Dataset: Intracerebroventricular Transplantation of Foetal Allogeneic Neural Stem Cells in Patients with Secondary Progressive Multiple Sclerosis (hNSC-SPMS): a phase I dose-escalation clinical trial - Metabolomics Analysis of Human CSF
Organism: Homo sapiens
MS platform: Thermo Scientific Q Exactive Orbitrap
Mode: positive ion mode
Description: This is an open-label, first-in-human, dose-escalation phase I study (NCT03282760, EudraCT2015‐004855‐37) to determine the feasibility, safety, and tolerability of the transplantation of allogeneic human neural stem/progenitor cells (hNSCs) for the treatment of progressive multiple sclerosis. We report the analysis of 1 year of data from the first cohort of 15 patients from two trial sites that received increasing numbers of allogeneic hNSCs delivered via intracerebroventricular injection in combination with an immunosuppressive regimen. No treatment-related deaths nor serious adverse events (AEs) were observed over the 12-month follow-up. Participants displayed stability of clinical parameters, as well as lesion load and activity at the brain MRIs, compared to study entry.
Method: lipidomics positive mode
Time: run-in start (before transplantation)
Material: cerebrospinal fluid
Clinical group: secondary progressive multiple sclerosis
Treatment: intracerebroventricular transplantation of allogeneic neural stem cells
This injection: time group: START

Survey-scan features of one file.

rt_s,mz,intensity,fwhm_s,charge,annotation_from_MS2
11,132.0768,4.3e6,4,-,
11,162.1124,3.4e6,4,1,C7H16NO3+
11,204.1229,1.6e6,4,-,
11,147.0764,1.2e6,6,-,Glutamine; C5H10N2O3 [M+H]+
11,169.0583,9.3e5,11,-,C5H10N2O3 [M+Na]+
11,130.0500,9.2e5,6,-,
11,188.1029,8.6e5,7,-,
11,229.1546,6.3e5,7,-,
11,236.9980,3.3e5,7,-,
12,256.8204,1.0e7,10,-,
12,254.8234,7.8e6,10,-,
12,258.8176,5.0e6,10,-,
12,196.8650,4.9e6,10,-,
12,198.8621,4.9e6,10,-,
12,191.0402,4.6e6,14,-,
12,372.7377,4.4e6,5,-,
12,314.7790,4.0e6,10,-,
12,383.1157,2.0e6,10,-,
12,244.0791,1.4e6,12,-,
12,181.0082,5.3e5,10,-,
12,400.7762,4.6e5,9,-,
12,448.6673,4.0e5,7,-,
12,274.7915,3.3e5,7,-,
13,204.0559,1.1e6,12,-,
13,178.8989,7.3e5,11,-,
13,236.8575,6.2e5,10,-,
13,238.8545,6.1e5,10,-,
13,260.9019,5.9e5,12,-,
13,378.8161,5.1e5,10,-,
13,238.8804,4.9e5,11,-,
13,354.7716,4.7e5,9,-,
13,411.0933,4.5e5,24,-,
13,302.8290,4.4e5,14,-,
13,486.1125,4.2e5,25,-,
13,180.8959,4.1e5,11,-,
13,376.8191,3.9e5,10,-,
13,262.8990,3.5e5,12,-,
13,352.7746,3.0e5,9,-,
14,304.8261,4.6e5,14,-,
16,338.9205,3.1e5,11,-,
